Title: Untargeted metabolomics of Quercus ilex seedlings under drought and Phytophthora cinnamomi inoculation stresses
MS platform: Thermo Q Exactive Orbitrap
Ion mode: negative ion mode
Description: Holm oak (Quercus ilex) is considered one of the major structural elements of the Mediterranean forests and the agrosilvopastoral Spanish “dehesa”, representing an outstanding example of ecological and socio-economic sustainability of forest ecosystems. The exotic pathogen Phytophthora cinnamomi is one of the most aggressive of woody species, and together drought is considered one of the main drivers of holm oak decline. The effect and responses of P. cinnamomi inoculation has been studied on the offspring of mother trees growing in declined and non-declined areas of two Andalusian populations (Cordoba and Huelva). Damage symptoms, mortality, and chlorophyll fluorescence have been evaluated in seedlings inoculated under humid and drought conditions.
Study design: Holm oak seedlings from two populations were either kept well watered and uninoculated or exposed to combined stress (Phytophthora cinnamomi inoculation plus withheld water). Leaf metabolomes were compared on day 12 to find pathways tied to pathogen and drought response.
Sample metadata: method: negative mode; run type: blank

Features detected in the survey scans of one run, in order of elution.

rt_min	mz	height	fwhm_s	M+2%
1.25	97.4228	1.8e5	5	-
1.25	96.5195	1.7e5	6	-
1.25	142.9748	2.4e6	5	-
1.26	112.9895	2.0e6	3	-
1.26	75.0086	7.7e5	13	-
1.29	112.4197	6.8e5	3	-
1.29	89.0243	1.3e6	2	-
1.29	113.5562	6.9e5	3	-
1.30	98.9736	6.8e5	6	-
1.32	87.0086	8.0e5	3	-
1.32	112.4203	4.6e5	2	-
1.33	198.8944	4.7e5	212	-
1.33	284.8681	2.4e5	79	-
1.33	381.8105	1.9e5	57	-
1.33	99.0087	2.2e5	155	-
1.34	134.9432	3.5e5	123	-
1.34	142.9747	2.5e6	2	-
1.35	89.0243	1.3e6	4	-
1.36	113.5543	7.1e5	4	-
1.36	112.4201	7.1e5	2	-
1.36	96.9663	4.4e5	5	-
1.36	97.4215	1.6e5	3	-
1.37	98.9736	6.6e5	2	-
1.38	112.4170	1.5e5	3	-
1.40	96.9601	2.3e6	2	-
1.40	89.0243	1.2e6	4	-
1.43	112.9462	2.7e5	7	-
1.43	98.9736	7.2e5	4	-
1.44	142.9748	2.4e6	8	-
1.44	75.0086	7.3e5	2	-
1.44	283.8342	2.0e5	57	-
1.45	132.9460	9.8e5	131	-
1.45	112.4197	9.9e5	2	-
1.45	113.5554	9.8e5	1	-
1.45	213.8968	4.5e5	113	-
1.45	97.4226	2.1e5	1	-
1.45	96.5196	2.1e5	2	-
1.46	145.9305	1.3e6	12	-
1.46	112.4221	3.3e5	3	-
1.46	87.0086	8.3e5	3	-
1.50	242.8996	4.2e5	175	-
1.50	96.9601	2.3e6	2	-
1.50	98.9736	6.6e5	4	-
1.51	89.0243	1.2e6	4	-
1.51	113.5567	1.9e5	2	-
1.52	112.4201	5.5e5	3	-
1.52	98.9736	7.5e5	2	-
1.53	102.9566	5.0e5	4	-
1.53	163.9410	2.3e5	90	-
1.53	113.5533	5.1e5	3	-
1.55	112.9888	1.4e6	8	-
1.56	142.9748	2.2e6	2	-
1.56	113.5552	8.1e5	2	-
1.56	112.4204	7.8e5	3	-
1.56	97.4225	1.7e5	3	-
1.56	75.0086	8.0e5	15	-
1.57	98.9736	6.7e5	3	-
1.58	87.0086	8.6e5	5	-
1.58	281.8452	1.9e5	20	-
1.61	142.9748	2.3e6	8	-
1.61	112.4200	6.9e5	2	-
1.61	113.5549	6.7e5	2	-
1.61	102.9566	5.1e5	4	-
1.61	98.9736	6.1e5	3	-
1.64	87.0086	8.1e5	2	-
1.67	89.0243	1.2e6	9	-
1.67	87.0086	8.7e5	3	-
1.67	113.5555	7.8e5	1	-
1.67	112.4205	7.5e5	2	-
1.67	200.8899	2.0e5	108	-
1.70	113.5545	9.4e5	2	-
1.70	112.4205	8.7e5	3	-
1.70	96.9661	4.6e5	1	-
1.70	97.4222	2.0e5	4	-
1.70	96.5201	1.9e5	2	-
1.71	113.5552	5.6e5	2	-
1.72	112.4191	7.2e5	1	-
1.72	113.5561	6.7e5	2	-
1.72	96.5194	1.5e5	2	-
1.73	142.9748	2.2e6	3	-
1.74	96.9600	2.3e6	6	-
1.75	87.0086	8.3e5	4	-
1.77	142.9748	2.1e6	2	-
1.77	98.9736	6.6e5	16	-
1.77	89.0243	1.2e6	6	-
1.77	127.0147	2.0e5	15	-
1.78	112.4193	6.0e5	5	-
1.78	112.9946	2.7e5	7	-
1.79	87.0086	8.1e5	5	-
1.79	113.0115	1.7e5	6	-
1.80	75.0086	6.7e5	3	-
1.81	113.5548	7.1e5	3	-
1.81	112.4207	6.7e5	3	-
1.82	112.9895	1.8e6	9	-
1.82	294.9142	1.5e5	4	-
1.83	96.9601	1.8e6	2	-
1.83	226.9271	1.1e6	3	-
1.83	278.8982	4.5e5	3	-
1.83	208.9165	2.8e5	3	-
1.83	164.9269	2.8e5	3	-
1.83	242.9429	2.6e5	3	-
1.83	248.9089	2.4e5	3	-
1.83	325.1835	1.7e5	1	-
1.83	330.8696	1.5e5	3	-
1.84	113.5553	5.5e5	3	-
1.86	113.5537	5.0e5	1	-
1.86	112.4211	4.8e5	2	-
1.87	96.9601	1.8e6	2	-
1.87	89.0243	1.2e6	2	-
1.88	102.9333	1.6e5	3	-
1.89	142.9748	2.1e6	4	-
1.89	87.0086	7.0e5	3	-
1.91	142.9748	2.1e6	2	-
1.91	145.9305	1.3e6	61	-
1.91	113.5531	3.5e5	2	-
1.92	113.5541	4.3e5	4	-
1.92	307.8553	2.8e5	101	-
1.94	112.4191	4.7e5	1	-
1.94	113.5557	4.5e5	3	-
1.95	112.9896	1.7e6	8	-
1.96	98.9736	6.4e5	6	-
1.96	96.9661	3.9e5	2	-
1.96	113.0241	3.4e5	2	-
1.97	142.9748	2.1e6	5	-
1.97	89.0243	1.2e6	4	-
1.98	87.0086	7.9e5	3	-
1.99	113.5535	4.4e5	2	-
2.00	112.4214	4.3e5	2	-
2.01	112.4195	6.6e5	3	-
2.01	113.5556	6.4e5	3	-
2.01	114.9514	1.7e5	58	-
2.03	142.9748	2.2e6	3	-
2.03	87.0086	7.7e5	3	-
2.03	112.9755	3.5e5	2	-
2.04	112.9714	1.7e5	7	-
2.04	112.4187	4.4e5	1	-
2.06	89.0243	1.2e6	3	-
2.06	75.0086	7.2e5	16	-
2.06	358.8188	2.9e5	110	-
2.07	112.4224	2.3e5	5	-
2.07	87.0086	7.5e5	1	-
2.07	98.9736	6.4e5	6	-
2.08	113.5553	4.9e5	2	-
2.08	112.4188	4.7e5	1	-
2.09	112.4199	4.8e5	3	-
2.11	89.0243	1.2e6	9	-
2.13	112.4191	4.5e5	3	-
2.14	96.9600	1.9e6	4	-
2.14	87.0086	8.7e5	4	-
2.14	113.5538	5.8e5	2	-
2.15	112.4236	1.7e5	3	-
2.16	75.0086	7.5e5	5	-
2.16	112.4200	5.6e5	3	-
2.16	113.5558	5.4e5	2	-
2.19	102.9566	5.8e5	38	-
2.19	112.4218	3.2e5	2	-
2.22	75.0086	7.5e5	3	-
2.22	195.8104	2.8e5	4	-
2.22	275.8235	1.7e5	8	-
2.23	186.8652	3.4e5	168	-
2.23	98.9736	5.9e5	7	-
2.25	98.9736	6.8e5	10	-
2.26	89.0243	1.3e6	6	-
2.26	75.0086	7.5e5	3	-
2.26	164.9473	1.6e5	30	-
2.26	142.9748	2.3e6	9	-
2.26	87.0086	8.5e5	8	-
2.26	102.9566	6.2e5	7	-
2.27	112.4194	4.0e5	2	-
2.28	113.5545	6.2e5	1	-
2.28	112.4207	6.1e5	1	-
2.30	112.9893	2.2e6	10	-
2.30	199.8990	1.5e5	23	-
2.34	113.5537	6.2e5	2	-
2.34	112.4204	6.0e5	2	-
2.34	113.5551	5.5e5	3	-
2.36	112.4211	2.2e5	7	-
2.37	142.9747	2.2e6	3	-
2.37	113.0118	1.8e5	3	-
2.38	113.0245	3.5e5	2	-
2.38	199.8046	1.8e5	6	-
2.38	96.9600	1.6e6	2	-
2.40	87.0086	8.9e5	1	-
2.40	75.0086	7.2e5	1	-
2.40	142.9747	2.1e6	3	-
2.40	89.0243	1.2e6	5	-
2.41	96.9735	4.1e5	2	-
2.41	160.8416	1.9e5	18	-
2.41	96.9599	1.8e6	2	-
2.43	89.0243	1.2e6	2	-
2.44	87.0086	8.2e5	2	-
2.45	197.8076	5.0e5	18	-
2.45	162.8388	1.9e5	14	-
2.46	87.0086	8.7e5	3	-
2.46	75.0086	7.6e5	11	-
2.46	102.9566	7.2e5	16	-
2.47	142.9747	2.0e6	4	-
2.47	96.9600	1.8e6	5	-
2.49	112.4181	3.5e5	2	-
2.49	113.5519	1.8e5	3	-
2.50	98.9736	6.4e5	9	-
2.50	89.0243	1.3e6	4	-
2.51	87.0086	8.5e5	4	-
2.54	113.5530	4.3e5	1	-
2.54	273.8267	1.9e5	13	-
2.54	113.5559	3.8e5	4	-
2.55	112.4188	4.2e5	3	-
2.56	89.0242	1.3e6	1	-
2.57	87.0086	7.5e5	2	-
2.61	89.0243	1.2e6	8	-
2.62	113.5547	6.7e5	2	-
2.62	112.4202	6.7e5	2	-
2.63	142.9747	1.8e6	3	-
2.63	75.0086	6.8e5	8	-
2.63	99.0086	1.6e5	4	-
2.68	145.9305	1.3e6	22	-
2.68	142.9748	1.9e6	4	-
2.69	190.9281	2.6e6	552	-
2.69	132.8676	1.5e6	133	-
2.69	102.9566	7.6e5	5	-
2.70	113.5553	6.6e5	2	-
2.70	112.4197	6.4e5	2	-
2.71	87.0086	7.5e5	1	-
2.71	113.5540	6.7e5	3	-
2.71	112.4210	6.3e5	3	-
2.71	98.9736	5.9e5	15	-
2.71	112.9990	2.0e5	3	-
2.73	236.9295	3.4e5	103	-
2.75	99.0087	1.9e5	16	-
2.76	89.0243	1.3e6	4	-
2.76	87.0086	8.0e5	4	-
2.76	75.0086	7.3e5	10	-
2.77	113.5552	5.2e5	3	-
2.77	103.0397	2.0e5	77	-
2.78	112.4183	5.6e5	1	-
2.78	113.5541	5.0e5	2	-
2.79	89.0243	1.2e6	6	-
2.82	112.9470	3.2e5	4	-
2.84	112.9894	2.2e6	13	-
2.84	142.9748	2.0e6	5	-
2.84	112.4189	5.0e5	2	-
2.84	113.5542	7.0e5	2	-
2.85	113.5554	9.5e5	2	-
2.85	112.4203	9.3e5	3	-
2.85	97.4216	1.6e5	9	-
2.86	112.9895	2.3e6	7	-
2.86	113.0243	4.3e5	4	-
2.87	114.9513	1.6e5	19	-
2.88	102.9566	7.9e5	13	-
2.88	199.8046	1.8e5	10	-
2.88	113.5540	7.1e5	4	-
2.89	161.0452	6.6e5	480	-
2.89	195.8104	3.0e5	17	-
2.89	142.9748	2.1e6	8	-
2.89	89.0243	1.2e6	2	-
2.89	112.4186	6.1e5	2	-
2.92	98.9736	5.9e5	9	-
2.92	112.4207	5.1e5	3	-
2.93	112.4188	6.5e5	1	-
2.93	96.9662	4.1e5	5	-
2.94	87.0086	8.2e5	8	-
2.95	96.9601	1.6e6	2	-
2.96	98.9736	6.5e5	3	-
2.96	113.5550	6.3e5	2	-
2.97	112.4201	6.9e5	3	-
2.98	113.0249	3.8e5	1	-
2.98	99.0086	2.0e5	3	-
3.00	113.0241	4.6e5	2	-
3.00	112.9454	2.6e5	4	-
3.00	341.8500	1.7e5	58	-
3.01	96.9653	2.1e5	2	-
3.01	112.4212	5.0e5	5	-
3.02	89.0243	1.1e6	2	-
3.03	112.4168	1.7e5	5	-
3.05	142.9748	2.0e6	15	-
3.05	89.0243	1.3e6	2	-
3.05	87.0086	7.7e5	7	-
3.06	98.9736	6.4e5	146	-
3.10	99.0086	1.6e5	6	-
3.11	113.5542	4.9e5	6	-
3.12	113.5557	5.9e5	2	-
3.12	112.4203	5.9e5	4	-
3.13	99.0086	1.6e5	2	-
3.14	112.9466	3.2e5	6	-
3.15	112.9452	2.5e5	7	-
3.15	112.9894	2.0e6	6	-
3.15	100.9334	9.1e5	13	-
3.16	119.0346	1.5e5	61	-
3.17	96.9600	1.5e6	4	-
3.17	87.0086	8.3e5	5	-
3.18	113.5527	3.7e5	2	-
3.18	112.4221	3.5e5	5	-
3.18	112.9585	1.5e5	4	-
3.19	75.0086	7.7e5	16	-
3.19	113.5541	5.7e5	3	-
3.19	112.4202	5.5e5	2	-
3.21	112.9895	2.5e6	7	-
3.21	102.9566	7.5e5	19	-
3.21	113.0243	4.8e5	7	-
3.22	99.0087	1.8e5	8	-
3.23	265.1475	2.5e5	3	-
3.24	96.9600	1.3e6	3	-
3.24	112.4207	4.6e5	1	-
3.25	102.9333	1.5e5	3	-
3.27	113.5537	5.2e5	3	-
3.27	96.9600	1.4e6	6	-
3.29	89.0243	1.2e6	4	-
3.29	113.0240	4.7e5	1	-
3.29	112.9993	2.5e5	3	-
3.32	113.5541	8.7e5	1	-
3.32	112.4202	8.4e5	2	-
3.32	164.9472	1.8e5	79	-
3.33	142.9748	1.8e6	19	-
3.34	87.0086	7.7e5	8	-
3.34	99.0086	1.9e5	3	-
3.36	129.0556	2.9e5	192	-
3.36	128.9593	1.5e5	35	-
3.37	89.0242	1.1e6	1	-
3.38	99.0085	1.7e5	1	-
3.39	100.9334	1.1e6	16	-
3.39	87.0086	7.6e5	2	-
3.40	102.9566	1.0e6	11	-
3.41	89.0242	1.2e6	3	-
3.41	113.5540	6.3e5	2	-
3.41	112.4216	6.0e5	2	-
3.41	99.0086	2.1e5	2	-
3.42	113.5552	8.8e5	2	-
3.42	164.9522	2.6e5	2	-
3.42	112.9913	1.5e6	2	-
3.42	112.4204	8.6e5	4	-
3.42	75.0086	7.3e5	9	-
3.45	99.0086	1.8e5	2	-
3.45	96.9600	1.2e6	4	-
3.46	102.9566	1.1e6	16	-
3.46	89.0243	1.1e6	4	-
3.46	87.0086	7.3e5	1	-
3.46	112.4219	5.4e5	2	-
3.46	99.0086	2.0e5	3	-
3.47	112.4201	7.2e5	3	-
3.49	96.9600	1.3e6	4	-
3.49	100.9334	1.2e6	3	-
3.50	87.0086	8.2e5	2	-
3.50	154.9280	2.0e6	151	-
3.50	75.0086	7.7e5	19	-
3.52	113.5542	7.2e5	2	-
3.52	112.4204	7.1e5	2	-
3.53	113.5567	4.1e5	2	-
3.55	89.0243	1.2e6	7	-
3.56	99.0086	2.0e5	5	-
3.56	195.8105	2.0e5	3	-
3.56	181.9469	1.8e5	19	-
3.56	112.4229	1.6e5	5	-
3.59	112.4196	7.9e5	3	-
3.60	113.5533	5.5e5	1	-
3.62	112.4199	9.4e5	2	-
3.62	113.5548	9.3e5	1	-
3.63	113.0246	4.2e5	2	-
3.63	112.9775	5.9e5	2	-
3.64	132.8676	1.6e6	57	-
3.64	87.0086	7.9e5	7	-
3.64	113.5556	6.7e5	1	-
3.64	89.0243	1.1e6	4	-
3.64	112.9462	3.1e5	9	-
3.64	112.9591	1.8e5	4	-
3.65	265.1474	3.2e5	2	-
3.65	113.5539	6.8e5	1	-
3.67	99.0087	1.7e5	6	-
3.67	96.9600	1.1e6	3	-
3.68	112.9894	2.5e6	12	-
3.68	112.4202	6.5e5	4	-
3.69	96.9661	3.1e5	3	-
3.70	145.0503	2.9e5	30	-
3.72	113.5544	6.5e5	2	-
3.73	100.9334	1.5e6	17	-
3.73	89.0243	1.1e6	11	-
3.73	102.9566	1.1e6	7	-
3.74	87.0086	8.0e5	7	-
3.74	112.4198	6.8e5	3	-
3.75	145.9305	1.4e6	115	-
3.75	113.5564	6.5e5	1	-
3.77	96.9600	1.2e6	3	-
3.77	113.5544	8.8e5	1	-
3.77	112.4202	8.6e5	3	-
3.77	113.0244	3.6e5	5	-
3.78	75.0086	6.7e5	4	-
3.78	96.9660	3.8e5	3	-
3.78	307.8901	1.5e5	10	-
3.79	112.9895	2.3e6	7	-
3.79	113.5561	7.9e5	3	-
3.81	112.4209	5.1e5	3	-
3.85	89.0243	1.1e6	4	-
3.85	114.9513	1.6e5	5	-
3.85	113.5541	6.5e5	2	-
3.86	227.9125	2.3e5	133	-
3.86	112.4211	5.7e5	2	-
3.87	75.0086	6.6e5	4	-
3.88	112.4196	9.4e5	5	-
3.89	87.0086	7.3e5	18	-
3.90	289.0712	2.2e5	4	-
3.92	113.5551	9.7e5	4	-
